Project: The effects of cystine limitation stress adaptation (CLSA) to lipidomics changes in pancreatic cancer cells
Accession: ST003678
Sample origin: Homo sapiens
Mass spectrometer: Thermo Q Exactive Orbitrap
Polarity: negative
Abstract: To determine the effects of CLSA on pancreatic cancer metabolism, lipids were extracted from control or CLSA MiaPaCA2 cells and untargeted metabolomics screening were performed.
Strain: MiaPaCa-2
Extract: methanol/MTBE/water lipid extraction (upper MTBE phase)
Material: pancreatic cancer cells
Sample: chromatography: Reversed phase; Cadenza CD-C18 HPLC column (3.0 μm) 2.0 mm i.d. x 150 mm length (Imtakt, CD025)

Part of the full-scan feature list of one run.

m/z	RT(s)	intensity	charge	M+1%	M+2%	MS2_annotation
562.3893	862	6.8e5	1	33	-
593.4070	872	1.1e6	1	38	-
836.5728	899	1.3e6	1	46	17
820.5754	911	2.7e6	1	51	13
839.4994	911	1.1e6	1	42	-
922.5653	928	8.0e5	1	53	-
732.5219	933	8.1e5	1	45	-
657.2286	936	3.0e6	-	-	-
158.9763	936	3.0e6	1	4	3
772.5188	939	9.3e5	1	44	-
231.9320	946	3.4e6	-	-	-
235.9264	946	8.1e5	-	-	-
855.5094	946	7.1e5	1	50	16
798.5340	948	1.2e6	1	43	11
822.5336	956	1.9e6	1	48	-
898.5659	959	2.9e6	1	55	18	C50H80NO8P [M+HCOO]-
848.5512	965	5.2e6	1	58	16
924.5810	967	1.1e6	1	78	-
794.5602	972	1.5e6	1	50	-
630.4167	972	6.8e5	-	-	-
810.5118	981	2.3e6	1	48	-	PE 42:10, C47H74NO8P [M-H]-
881.5244	981	7.1e5	1	56	19	C47H79O13P [M-H]-
874.5665	987	3.4e6	1	59	15
760.5530	989	7.3e5	1	49	-
734.4789	989	6.8e5	-	-	-	PE 36:6, C41H70NO8P [M-H]-
760.4973	993	3.8e6	1	51	12
487.3563	993	8.6e5	1	29	41
900.5813	996	2.1e6	1	44	17	C50H82NO8P [M+HCOO]-
722.5013	998	1.8e7	1	41	10
719.5381	998	1.5e7	1	47	12	SM 32:1;O2, C37H75N2O6P [M+HCOO]-
798.5338	998	2.9e6	1	54	15
748.5189	1000	2.8e7	1	46	12
824.5489	1002	7.2e6	1	53	15
774.5340	1004	3.5e7	1	45	12
878.5900	1004	1.2e6	1	59	-
842.5229	1004	8.6e5	-	-	-
745.5533	1008	2.0e7	1	42	10
235.9263	1008	8.6e5	-	-	-
813.5423	1008	6.5e5	1	38	-
786.5117	1010	1.5e6	1	49	17	PE 40:8, C45H74NO8P [M-H]-
